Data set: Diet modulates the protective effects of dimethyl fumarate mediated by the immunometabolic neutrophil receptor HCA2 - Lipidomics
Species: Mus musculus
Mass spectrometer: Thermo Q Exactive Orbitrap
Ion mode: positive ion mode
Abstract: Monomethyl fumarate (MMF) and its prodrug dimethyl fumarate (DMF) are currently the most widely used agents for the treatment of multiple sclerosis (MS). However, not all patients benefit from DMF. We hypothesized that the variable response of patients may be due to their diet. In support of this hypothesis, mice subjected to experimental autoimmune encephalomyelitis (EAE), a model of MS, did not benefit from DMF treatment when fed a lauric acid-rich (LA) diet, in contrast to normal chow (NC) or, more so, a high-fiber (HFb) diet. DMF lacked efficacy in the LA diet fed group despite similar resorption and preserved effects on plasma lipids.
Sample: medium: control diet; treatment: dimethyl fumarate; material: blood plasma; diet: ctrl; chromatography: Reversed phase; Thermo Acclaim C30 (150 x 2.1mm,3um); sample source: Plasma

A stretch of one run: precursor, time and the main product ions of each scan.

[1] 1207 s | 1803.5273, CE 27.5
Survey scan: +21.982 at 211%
Peak m/z = 601.5191 602.5241 1042.8931 597.4910 625.5158 623.5219 341.1012 303.3316 411.6412 194.3264 157.2386
Abund = 1000 916 862 861 809 669 582 575 567 497 424

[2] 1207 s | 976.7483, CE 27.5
Peak m/z = 91.9485 976.7443 91.9548 95.0863 81.0706 898.7374 779.4932 472.8217 192.8448 171.9958 281.1496 93.0704 116.8833
Abund = 1000 970 944 850 518 472 434 408 398 393 388 379 371

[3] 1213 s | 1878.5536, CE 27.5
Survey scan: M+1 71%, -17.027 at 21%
Peak m/z = 339.2913 625.5201 601.5156 135.1168 649.5284 1021.3251 203.1802 779.6995 627.5322 337.2746 159.1172 131.0853 372.6532 133.1019
Abund = 1000 750 599 527 513 454 396 384 379 377 332 322 298 296

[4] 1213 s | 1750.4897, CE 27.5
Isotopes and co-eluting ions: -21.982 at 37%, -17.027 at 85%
Peak m/z = 1621.6812 550.0086 543.9977 357.4989 465.8090 499.4237 170.5457 123.9171
Abund = 1000 823 811 774 738 709 494 487

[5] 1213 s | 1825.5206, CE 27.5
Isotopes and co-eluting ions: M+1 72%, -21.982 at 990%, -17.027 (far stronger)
Peak m/z = 1211.5967 1288.7886 558.9329 346.1866 322.8304 354.9525 330.0075 260.6571 200.8628
Abund = 1000 927 785 635 633 613 612 522 504

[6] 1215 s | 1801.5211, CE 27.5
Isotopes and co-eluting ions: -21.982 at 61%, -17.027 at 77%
Peak m/z = 601.5222 575.5053 203.1797 339.2914 337.2748 623.5016 269.2276 625.5228 313.2749 602.5245 576.5079 133.1013 131.0857 287.2390
Abund = 1000 973 423 412 387 364 295 281 261 260 258 226 206 199

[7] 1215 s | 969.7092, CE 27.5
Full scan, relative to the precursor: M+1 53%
Peak m/z = 901.7291 91.9514 645.4877 597.4819 764.8615 621.5014 405.6748 379.3468 92.8743 444.5202 104.0074 284.7206 105.9065
Abund = 1000 211 122 76 70 66 65 60 58 57 56 56 54

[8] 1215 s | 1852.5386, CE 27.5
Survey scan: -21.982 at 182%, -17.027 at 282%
Peak m/z = 1178.8746 613.0092 279.4558 176.5526 298.5815 333.9601 287.7798 154.8202 203.1804 144.2714
Abund = 1000 864 796 675 651 615 588 552 541 495

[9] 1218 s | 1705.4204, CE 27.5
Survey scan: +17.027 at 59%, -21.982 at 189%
Peak m/z = 575.5046 576.5108 901.7311 574.4926 602.5261 573.4858 902.7270 601.5237 577.5159 549.4894 550.4927 603.5181 1101.6487 860.3526
Abund = 1000 877 786 654 565 503 486 426 408 393 307 290 289 287

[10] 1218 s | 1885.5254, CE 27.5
Peak m/z = 979.7792 953.7614 1003.7789 954.7618 1029.8055 1601.2086 1700.7704 812.6262 1252.0740 1663.0221 1291.3365 557.7686 1552.7758 191.4404
Abund = 1000 998 811 614 545 522 509 451 449 441 433 414 410 348

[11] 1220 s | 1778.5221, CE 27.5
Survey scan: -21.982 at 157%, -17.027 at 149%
Peak m/z = 575.5055 601.5201 599.5052 576.5081 602.5253 123.1171 649.5248 600.5095 263.2378 203.1796 339.2919 603.5358 623.5058 337.2758
Abund = 1000 664 500 269 158 143 134 126 122 118 114 106 103 98

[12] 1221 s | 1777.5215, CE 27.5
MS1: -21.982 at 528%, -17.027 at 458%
Peak m/z = 575.5054 601.5209 599.5023 577.5207 339.2904 263.2374 135.1171 337.2731 649.5261 123.1168 313.2769 203.1793 133.1011 269.2283
Abund = 1000 463 368 115 106 99 95 85 85 80 80 69 65 63

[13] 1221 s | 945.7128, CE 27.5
Peak m/z = 877.7283 597.4867 575.5048 621.4833 95.0861 91.9497 67.0546 599.5041 877.5590 109.1017 81.0702
Abund = 1000 228 120 88 84 54 49 48 44 40 34

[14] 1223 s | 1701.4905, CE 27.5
Peak m/z = 575.5057 599.5051 576.5071 573.4890 549.4891 600.5078 263.2373 601.5226 574.4922 550.4960 547.4733 123.1166 313.2752 135.1168
Abund = 1000 417 406 286 264 151 150 126 124 94 80 61 55 52

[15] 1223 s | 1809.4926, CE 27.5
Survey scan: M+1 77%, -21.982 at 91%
Peak m/z = 953.7603 954.7625 927.7440 877.7278 928.7482 903.7474 671.5038 878.7315 904.7471 649.5228 597.4873 621.4846 625.5178 623.5020
Abund = 1000 624 618 353 331 311 263 242 175 127 108 102 98 95

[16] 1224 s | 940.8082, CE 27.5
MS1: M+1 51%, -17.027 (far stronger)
Peak m/z = 91.9497 264.2698 262.2533 174.1362 381.9952 207.8238 103.9285
Abund = 1000 351 264 156 155 145 122

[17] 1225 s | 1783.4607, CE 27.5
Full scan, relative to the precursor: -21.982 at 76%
Peak m/z = 927.7447 928.7486 877.7290 878.7343 599.5045 671.5032 600.5087 602.5246 601.5177 577.5195 603.5273 645.4846 575.5058 597.4858
Abund = 1000 564 377 203 199 141 139 132 118 98 95 84 77 76

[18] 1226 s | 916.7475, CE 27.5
Peak m/z = 264.2695 612.6120 916.7451 91.9506 83.0857 264.2404 81.0701
Abund = 1000 117 101 95 36 33 31

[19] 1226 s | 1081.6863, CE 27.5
Peak m/z = 90.9770 158.9648 91.9517 226.9529 877.7114 810.4100 529.2760 237.9899 287.8488 84.9218
Abund = 1000 878 325 193 114 103 88 83 80 66

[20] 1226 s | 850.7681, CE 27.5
Peak m/z = 91.9541 576.4957 95.0861 109.1014 81.0700 553.5087 577.5108 91.9482 552.5053 83.0858 650.6758 67.0544 139.8465 470.8173
Abund = 1000 897 868 749 745 707 695 626 528 499 484 428 394 394

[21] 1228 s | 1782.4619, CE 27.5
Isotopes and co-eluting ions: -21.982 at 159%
Peak m/z = 927.7448 877.7287 599.5047 601.5208 602.5242 671.5051 577.5192 600.5110 575.5060 603.5322 645.4855 597.4921 576.5106 901.7338
Abund = 1000 370 236 189 181 139 125 114 92 79 73 55 53 53

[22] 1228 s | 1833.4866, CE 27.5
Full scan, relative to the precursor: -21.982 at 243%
Peak m/z = 927.7453 928.7496 671.5074 599.5095 577.5239 649.5231 578.5237 600.5082 645.4883 602.5247 351.2296 953.7803 601.5193 1004.7264
Abund = 1000 481 178 126 118 106 96 96 92 90 79 71 69 67

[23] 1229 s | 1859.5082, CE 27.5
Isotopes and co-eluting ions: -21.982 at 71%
Peak m/z = 927.7425 953.7605 928.7480 954.7632 671.5045 603.5392 649.5219 645.4890 351.2318 577.5240 827.0234 666.2574 268.7338 158.4092
Abund = 1000 975 540 500 334 194 136 127 116 112 109 97 79 75

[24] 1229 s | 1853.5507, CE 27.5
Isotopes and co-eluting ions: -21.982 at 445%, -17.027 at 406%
Peak m/z = 903.7434 603.5352 577.5220 929.7645 649.5245 690.7180 495.1816 617.5218 339.2905 177.5706
Abund = 1000 879 853 726 601 563 476 463 447 358

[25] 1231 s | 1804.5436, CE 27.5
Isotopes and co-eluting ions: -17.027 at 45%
Peak m/z = 577.5212 601.5219 599.5069 603.5344 575.5051 578.5253 265.2534 135.1167 625.5203 604.5395 339.2908 600.5146 602.5261 650.5253
Abund = 1000 979 875 653 542 535 386 352 347 316 263 248 246 237

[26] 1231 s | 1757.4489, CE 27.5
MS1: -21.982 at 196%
Peak m/z = 902.7377 901.7233 927.7488 928.7546 602.5261 877.7205 601.5181 671.4979 599.5048 576.5073 1170.0969 575.5004 362.5075 257.7013
Abund = 1000 942 881 683 568 520 476 441 425 382 366 359 278 227

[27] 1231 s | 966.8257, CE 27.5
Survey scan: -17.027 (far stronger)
Peak m/z = 91.9516 918.3734 393.2140 267.2705 124.1188 296.9063 82.0735
Abund = 1000 142 135 117 116 112 100

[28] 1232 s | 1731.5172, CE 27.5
Peak m/z = 576.5096 575.5045 601.5133 1174.9174 804.2491 326.9215 704.0756 517.4761 831.0326 587.5231 386.3887 314.6792 330.6952 347.7086
Abund = 1000 824 801 728 710 701 690 664 609 604 572 562 514 497

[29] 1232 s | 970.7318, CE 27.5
Peak m/z = 91.9544 91.9482 926.1132 336.3740 331.1748 306.7114 135.0852 323.0612
Abund = 1000 521 360 357 347 334 333 309

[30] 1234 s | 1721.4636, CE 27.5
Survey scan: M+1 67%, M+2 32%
Peak m/z = 903.7390 904.7485 877.7324 839.7104 865.7314 878.7331 840.7173 866.7329 599.5027 758.2281 598.7495 304.5424 246.1642 181.8376
Abund = 1000 574 517 391 366 324 274 213 171 170 161 141 130 104

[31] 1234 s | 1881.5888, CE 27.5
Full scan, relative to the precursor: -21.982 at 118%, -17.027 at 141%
Peak m/z = 649.5172 1360.4650 386.3546 397.2089 554.0289 256.2262 380.0940 255.4255 181.8347 254.6756 138.2888
Abund = 1000 968 951 916 853 761 753 697 597 593 520

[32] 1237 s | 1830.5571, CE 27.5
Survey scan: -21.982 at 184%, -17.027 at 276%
Peak m/z = 603.5402 577.5239 1811.7855 1300.4071 466.2531 731.1321 465.8470 822.8235 212.9786 328.4205 135.1176 276.0756 274.0552 215.6952
Abund = 1000 837 511 490 442 411 395 392 336 332 322 317 309 300

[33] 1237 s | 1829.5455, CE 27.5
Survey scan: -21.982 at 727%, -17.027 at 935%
Peak m/z = 1515.2239 603.5391 1663.9086 649.5220 852.5573 1114.0186 263.4911 190.6502 258.3701 147.3514 151.6325
Abund = 1000 942 848 840 817 759 636 608 557 452 385

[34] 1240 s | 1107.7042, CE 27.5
Peak m/z = 90.9769 158.9641 91.9517 226.9527 805.7488 338.3837 690.2186 852.4406 900.5798 393.7542 363.9838 144.8703
Abund = 1000 751 648 484 174 164 164 163 148 145 145 130

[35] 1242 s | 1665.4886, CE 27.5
Peak m/z = 853.7285 834.7545 575.5065 592.5310 597.4892 570.5496 571.4748 577.5226 599.5051 549.4924 853.8936 854.7224 603.1135 1604.8436
Abund = 1000 552 104 101 97 81 73 67 63 50 39 39 33 32

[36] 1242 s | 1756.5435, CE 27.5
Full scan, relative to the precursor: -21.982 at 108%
Peak m/z = 577.5211 601.5209 575.5054 603.5386 578.5218 265.2538 339.2894 602.5210 203.1800 576.5110 625.5219 135.1167 313.2745 121.1011
Abund = 1000 952 610 362 332 215 200 197 172 166 149 146 135 127

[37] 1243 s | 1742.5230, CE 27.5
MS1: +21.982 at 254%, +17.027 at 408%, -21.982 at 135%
Peak m/z = 930.7602 929.7599 931.7613 601.5201 577.5221 589.5201 626.5313 599.5105 1134.2168 285.8484 206.6254 148.9417
Abund = 1000 478 462 161 142 113 112 105 104 77 75 59

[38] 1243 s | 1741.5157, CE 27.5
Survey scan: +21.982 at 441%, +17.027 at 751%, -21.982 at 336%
Peak m/z = 929.7585 881.7493 882.7487 880.7514 883.7586 599.5040 577.5184 625.5146 930.7645 602.5230 1081.0135 872.4979 624.5092 431.4537
Abund = 1000 563 395 367 250 159 152 126 101 99 76 76 68 61

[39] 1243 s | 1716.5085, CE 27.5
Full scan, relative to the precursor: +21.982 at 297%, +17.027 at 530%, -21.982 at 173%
Peak m/z = 602.5263 603.5292 601.5212 604.5354 905.7563 903.7438 904.7504 571.5533 570.5490 605.5484 572.5590 524.4781 265.2529 833.7542
Abund = 1000 840 656 652 525 465 346 332 309 238 222 168 122 113

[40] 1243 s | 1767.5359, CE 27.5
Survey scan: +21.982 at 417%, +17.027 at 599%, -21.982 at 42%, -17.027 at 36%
Peak m/z = 955.7692 956.7806 788.8997 745.3986 836.0709 867.8915 498.4699 556.0765 356.2712 327.1992 427.2658 473.6803 404.6790 365.4567
Abund = 1000 682 179 166 163 152 150 148 146 145 142 142 137 137

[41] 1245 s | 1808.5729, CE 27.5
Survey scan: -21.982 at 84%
Peak m/z = 577.5223 603.5377 601.5212 575.5070 578.5267 604.5397 339.2908 602.5247 265.2527 651.5388 576.5112 135.1167 133.1010 625.5186
Abund = 1000 931 888 418 295 274 269 263 244 239 206 197 174 164

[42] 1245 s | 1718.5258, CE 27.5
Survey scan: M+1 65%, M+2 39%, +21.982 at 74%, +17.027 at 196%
Peak m/z = 905.7603 906.7631 834.7557 623.5041 835.7632 601.5205 625.5182 624.5096 603.5361 592.5318 570.5467 602.5234 779.0883
Abund = 1000 646 303 215 137 127 104 85 70 60 41 39 31

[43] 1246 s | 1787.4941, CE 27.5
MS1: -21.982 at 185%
Peak m/z = 929.7598 930.7612 603.5317 602.5238 601.5201 879.7446 604.5370 880.7477 599.4997 605.5440 955.7758 577.5190 630.5561 905.7632
Abund = 1000 664 519 507 402 400 309 183 150 135 126 125 106 103

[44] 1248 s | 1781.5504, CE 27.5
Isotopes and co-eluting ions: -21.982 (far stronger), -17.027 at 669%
Peak m/z = 577.5205 575.5040 601.5203 603.5350 651.5399 265.2541 339.2925 625.5253 135.1171 623.5101 786.6237 451.3771 866.7723 627.5416
Abund = 1000 491 442 413 217 139 132 129 127 114 113 104 101 98

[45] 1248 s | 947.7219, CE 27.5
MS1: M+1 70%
Peak m/z = 879.7436 623.5015 597.4855 599.5005 91.9508 601.5197 575.5040 577.5162 109.1018
Abund = 1000 109 92 84 83 81 61 59 40

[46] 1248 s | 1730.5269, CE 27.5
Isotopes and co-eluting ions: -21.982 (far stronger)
Peak m/z = 575.5055 577.5218 601.5186 830.0973 290.7102 660.7134 588.9636 885.7486 684.4169 274.4958 253.0514 300.9886 252.6864 165.6817
Abund = 1000 981 833 335 316 314 314 314 306 278 270 265 215 213

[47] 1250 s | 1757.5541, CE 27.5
Peak m/z = 601.5209 603.5366 575.5056 577.5211 602.5244 604.5396 599.5056 576.5092 578.5234 263.2376 265.2534 135.1172 627.5362 600.5067
Abund = 1000 612 461 450 348 258 162 150 149 133 117 88 82 74

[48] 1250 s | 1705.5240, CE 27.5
Peak m/z = 575.5053 577.5211 601.5206 576.5084 551.5047 602.5241 578.5245 239.2374 552.5095 263.2376 123.1172 265.2536 121.1015 549.4902
Abund = 1000 439 375 351 315 157 143 116 105 81 55 51 48 48

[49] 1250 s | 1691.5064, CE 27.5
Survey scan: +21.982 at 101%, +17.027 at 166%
Peak m/z = 879.7429 880.7467 834.7523 835.7621 623.5010 592.5308 577.5218 599.5033 545.4561 987.4149 1511.3511 597.4884 808.5305 570.5445
Abund = 1000 802 330 175 97 80 72 69 68 65 61 60 55 49

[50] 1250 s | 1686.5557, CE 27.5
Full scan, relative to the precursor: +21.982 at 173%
Peak m/z = 575.5063 570.5476 577.5209 601.5185 602.5261 576.5097 854.7318 571.5526 578.5235 523.4742 524.4797 853.7267 855.7339 879.7394
Abund = 1000 934 926 781 531 436 323 309 305 304 199 198 189 145

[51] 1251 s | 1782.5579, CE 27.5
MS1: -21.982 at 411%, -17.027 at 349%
Peak m/z = 577.5236 575.5079 601.5274 603.5426 832.2582 564.1133 398.4073 467.5326 508.3379 135.1169 266.5406 239.1177 166.8601 133.1013
Abund = 1000 706 693 690 266 230 219 211 202 190 185 184 166 156

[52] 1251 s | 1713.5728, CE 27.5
Peak m/z = 880.7444 881.7512 855.7360 854.7316 879.7383 603.5363 882.7505 853.7365 601.5239 856.7429 599.5020 597.4919 570.5458 598.4965
Abund = 1000 737 652 612 437 392 328 301 276 248 189 176 172 172

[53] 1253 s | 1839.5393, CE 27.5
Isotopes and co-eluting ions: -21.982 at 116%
Peak m/z = 955.7724 981.7974 982.8054 956.7719 931.7798 1094.6304 1746.7257 1073.6373 430.5389 430.8662 544.9276 204.3114 254.5943 163.0368
Abund = 1000 531 431 423 337 281 277 248 243 234 208 180 170 167

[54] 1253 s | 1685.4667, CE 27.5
Peak m/z = 854.7225 853.7173 597.4881 1140.0973 732.5406 1505.6895 1564.5696 527.7986 601.5071 709.3166 416.6762 441.7493 449.4929 196.5289
Abund = 1000 951 291 277 270 262 241 223 217 215 209 193 172 149

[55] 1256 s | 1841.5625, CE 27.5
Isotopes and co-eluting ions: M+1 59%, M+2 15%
Peak m/z = 931.7720 957.7892 932.7761 905.7581 958.8099 906.7738 983.8074 1609.4684 668.5916 1391.0939 612.8334 522.2745 402.9564 314.6401
Abund = 1000 628 455 358 319 273 216 163 154 149 126 117 115 115

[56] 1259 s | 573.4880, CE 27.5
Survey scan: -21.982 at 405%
Peak m/z = 81.0701 91.9491 95.0861 91.9550 57.0704 67.0547 573.4821 109.1016 390.0676 343.7795 68.0697 83.0858
Abund = 1000 895 774 722 576 564 536 492 448 437 407 388

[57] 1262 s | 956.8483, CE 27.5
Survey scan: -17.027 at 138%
Peak m/z = 91.9532 184.0731 95.0857 67.0546 81.0700 577.2202 730.3076 122.1049 132.0602
Abund = 1000 501 438 418 338 323 293 285 267

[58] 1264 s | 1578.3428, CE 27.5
Peak m/z = 881.7603 882.7632 599.5037 577.5211 625.5178 600.5056 603.5364 578.5250 626.5209 604.5377
Abund = 1000 954 198 142 125 98 82 66 60 40

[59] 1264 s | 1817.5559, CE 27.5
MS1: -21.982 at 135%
Peak m/z = 957.7969 931.7773 958.7837 932.7836 603.5342 627.5275 630.5522 452.5138 280.4111 357.0875 247.5537 238.6887 240.9290 173.1467
Abund = 1000 879 492 340 336 253 251 242 230 226 225 214 205 193

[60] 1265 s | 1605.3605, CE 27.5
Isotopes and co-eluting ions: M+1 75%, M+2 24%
Peak m/z = 907.7749 908.7791 625.5190 626.5184 603.5355 604.5364
Abund = 1000 981 192 98 97 94

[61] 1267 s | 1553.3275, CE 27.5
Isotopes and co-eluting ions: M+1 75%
Peak m/z = 856.7473 855.7458 599.5038 577.5240 578.5247 573.4901 600.5029 551.5040 1351.7230 1254.3376 719.5741 720.5695 1303.1621 478.3790
Abund = 1000 929 177 145 113 88 81 77 69 58 58 54 53 50

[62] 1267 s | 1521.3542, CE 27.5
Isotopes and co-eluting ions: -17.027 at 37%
Peak m/z = 551.5056 239.2367 661.7625 242.8737 471.9901 132.9228 116.7984 132.0531
Abund = 1000 66 61 59 52 50 49 45

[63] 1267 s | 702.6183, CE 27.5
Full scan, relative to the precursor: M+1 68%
Peak m/z = 91.9513 383.3690 381.3531 161.1335 201.1643 159.0998 532.8113 517.7432 82.8783 315.1620 95.9404
Abund = 1000 261 237 157 143 138 132 125 124 115 106

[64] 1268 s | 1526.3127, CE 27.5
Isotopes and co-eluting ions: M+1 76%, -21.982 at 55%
Peak m/z = 829.7285 578.5238 573.4890 577.5227 551.5066 306.8717 926.0323 217.1948 579.5278 214.4251
Abund = 1000 437 282 230 196 160 159 155 151 125

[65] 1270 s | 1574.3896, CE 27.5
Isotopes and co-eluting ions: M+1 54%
Peak m/z = 577.5203 603.5353 578.5239 604.5438 575.5095 579.5375 580.5414 1519.6132 265.2527 576.5139 948.2354 1067.0610 593.8707 750.6014
Abund = 1000 702 490 368 164 140 97 96 92 86 82 81 77 76

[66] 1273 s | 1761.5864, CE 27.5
Peak m/z = 668.2668 614.6818 358.5510 128.1980
Abund = 1000 890 853 562

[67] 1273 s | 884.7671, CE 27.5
Peak m/z = 884.7645 91.9492 85.1014 71.0859 69.0700 182.7987 83.0860 214.8917 216.7629 109.1019 86.9450
Abund = 1000 334 330 329 142 132 130 129 128 126 103

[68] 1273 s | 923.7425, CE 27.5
Peak m/z = 91.9509 139.0748 150.2798 113.7014 199.3620 66.6110 106.6535 286.0825
Abund = 1000 242 233 227 221 218 212 210

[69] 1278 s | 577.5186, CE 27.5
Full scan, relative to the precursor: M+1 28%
Peak m/z = 95.0859 57.0704 577.5118 83.0858 71.0858 81.0702 109.1017 69.0701 97.1016 85.1014 67.0546 123.1172 121.1017 135.1172
Abund = 1000 668 645 627 622 591 498 458 396 369 362 270 250 222

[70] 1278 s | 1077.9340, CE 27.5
Peak m/z = 184.0740 91.9542 91.9482 594.9962 184.9235 269.9543 163.1619 369.1574
Abund = 1000 228 203 131 110 106 104 101

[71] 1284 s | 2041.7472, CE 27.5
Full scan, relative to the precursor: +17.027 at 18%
Peak m/z = 695.5768 327.2303 696.5789 369.3545 370.3562 816.3414 1169.8696
Abund = 1000 402 226 60 46 34 33

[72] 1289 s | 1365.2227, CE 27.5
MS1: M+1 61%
Peak m/z = 369.3535 109.1023 243.2113 175.1503 516.1694 206.7681 104.0414
Abund = 1000 242 179 161 151 146 140

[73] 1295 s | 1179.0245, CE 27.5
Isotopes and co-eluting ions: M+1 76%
Peak m/z = 91.9529 601.5153 95.0860 661.2898 342.8674 601.1073 318.2532 134.9862
Abund = 1000 481 475 374 367 342 315 309

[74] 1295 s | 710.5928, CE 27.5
Peak m/z = 91.9486 710.5884 310.2951 95.1133 83.8766
Abund = 1000 488 469 443 433

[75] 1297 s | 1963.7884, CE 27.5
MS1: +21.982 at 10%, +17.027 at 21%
Peak m/z = 369.3528 370.3559 161.1330 147.1173 135.1173 243.2114 175.1488 287.2738 215.1800 149.1331 189.1644 259.2426 233.2269 257.2270
Abund = 1000 138 102 98 63 58 52 41 41 40 40 38 38 31

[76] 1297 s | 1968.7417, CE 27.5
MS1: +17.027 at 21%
Peak m/z = 671.5764 303.2304 672.5797 369.3530 370.3557
Abund = 1000 322 248 68 47

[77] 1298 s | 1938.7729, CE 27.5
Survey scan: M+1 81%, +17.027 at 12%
Peak m/z = 369.3526 370.3561 161.1329 147.1172 135.1175 243.2117 189.1639 259.2432 175.1485 149.1326 215.1804 257.2271
Abund = 1000 148 119 107 72 61 49 42 41 38 37 35

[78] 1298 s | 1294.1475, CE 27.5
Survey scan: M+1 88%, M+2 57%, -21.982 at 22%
Peak m/z = 671.5766 303.2299 91.9490 370.3540 91.9552 161.1334 369.3532 371.3601 1220.5258 425.2227 674.3055 914.8761
Abund = 1000 563 168 146 100 82 70 67 65 59 58 57

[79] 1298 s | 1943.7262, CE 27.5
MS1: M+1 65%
Peak m/z = 671.5768 303.2306 672.5802 369.3547 370.3574 1663.7742 1247.2311 147.1171 1479.0739 161.1322 371.3628 659.1382
Abund = 1000 293 227 172 127 54 51 49 48 41 40 37

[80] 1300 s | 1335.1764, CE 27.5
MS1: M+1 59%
Peak m/z = 303.2301 671.5760 672.5798 685.5914 686.5950 304.2337 369.3533 383.3683 384.3712 135.1174 370.3534 161.1332 686.4832 697.5860
Abund = 1000 758 724 686 644 276 63 46 45 40 35 34 33 33

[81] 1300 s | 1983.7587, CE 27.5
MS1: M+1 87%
Peak m/z = 671.5766 685.5925 303.2302 672.5805 686.5975 369.3513 697.5925 383.3681 370.3564 384.3726 304.2335 161.1329 147.1166
Abund = 1000 486 427 234 97 77 71 63 46 38 36 33 31

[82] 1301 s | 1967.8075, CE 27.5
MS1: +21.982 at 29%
Peak m/z = 369.3528 370.3560 383.3687 161.1332 147.1172 371.3619 135.1173 243.2111 175.1488 259.2424 384.3714 149.1323 257.2279 217.1957
Abund = 1000 370 330 182 158 105 97 90 83 78 76 70 62 54

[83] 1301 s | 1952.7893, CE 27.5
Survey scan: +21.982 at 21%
Peak m/z = 369.3528 370.3558 161.1330 147.1170 383.3700 243.2111 135.1167 215.1806 175.1483 259.2426 247.2428 149.1324 233.2277 189.1638
Abund = 1000 129 124 90 83 78 63 53 50 41 40 39 39 37

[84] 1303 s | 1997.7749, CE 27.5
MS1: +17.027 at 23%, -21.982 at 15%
Peak m/z = 671.5757 303.2299 699.6078 685.5908 672.5798 700.6100 397.3835 383.3681 686.5950 398.3875 1570.8228 697.5901 698.6021 161.1325
Abund = 1000 546 435 344 293 155 127 88 85 80 78 78 75 69

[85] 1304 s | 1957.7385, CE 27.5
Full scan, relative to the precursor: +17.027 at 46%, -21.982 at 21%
Peak m/z = 671.5762 303.2309 369.3538 672.5811 397.3849 370.3581 398.3900 161.1328 586.0621 147.1161 510.9674 605.1441 603.4874 691.7310
Abund = 1000 310 223 169 150 126 88 85 80 73 73 70 70 70

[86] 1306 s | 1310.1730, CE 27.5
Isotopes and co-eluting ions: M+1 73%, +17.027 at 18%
Peak m/z = 699.6075 303.2295 673.5892 91.9528 672.5784 685.5849 671.5832 360.2222 842.4223 483.0758
Abund = 1000 713 478 298 165 139 108 100 89 79

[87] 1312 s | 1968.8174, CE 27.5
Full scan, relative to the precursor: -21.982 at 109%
Peak m/z = 369.3527 161.1332 147.1172 370.3581 135.1172 243.2123 215.1798 149.1325 175.1488 1534.7219 1305.9904 233.2268 1216.2418 217.1952
Abund = 1000 110 95 91 78 54 44 41 40 33 33 32 32 32

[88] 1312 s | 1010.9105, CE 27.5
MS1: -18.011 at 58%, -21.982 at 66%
Peak m/z = 91.9542 95.0860 91.9482 81.0700 715.6593 689.6487 83.0857 615.3793 311.7052 76.0382 112.1040 184.0745
Abund = 1000 796 562 535 489 470 420 404 402 359 344 335

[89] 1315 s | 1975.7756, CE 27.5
Peak m/z = 673.5916 369.3527 305.2460 674.5948 370.3559 147.1173 161.1331 371.3611 175.1483 306.2502
Abund = 1000 446 347 234 127 55 54 45 36 32

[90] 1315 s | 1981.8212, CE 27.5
Peak m/z = 673.5922 369.3528 370.3559 680.6367 371.3593 305.2451 312.2898 161.1329 147.1174 175.1483 162.1360 679.6301 259.2425 149.1326
Abund = 1000 940 880 447 349 317 149 145 144 92 75 74 59 59

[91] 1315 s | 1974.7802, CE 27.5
Peak m/z = 673.5912 369.3526 370.3561 305.2465 371.3602 147.1173 161.1328 175.1482 243.2107 369.3068 162.1361 257.2271 148.1200 287.2723
Abund = 1000 809 669 312 256 133 127 69 62 47 45 43 43 42
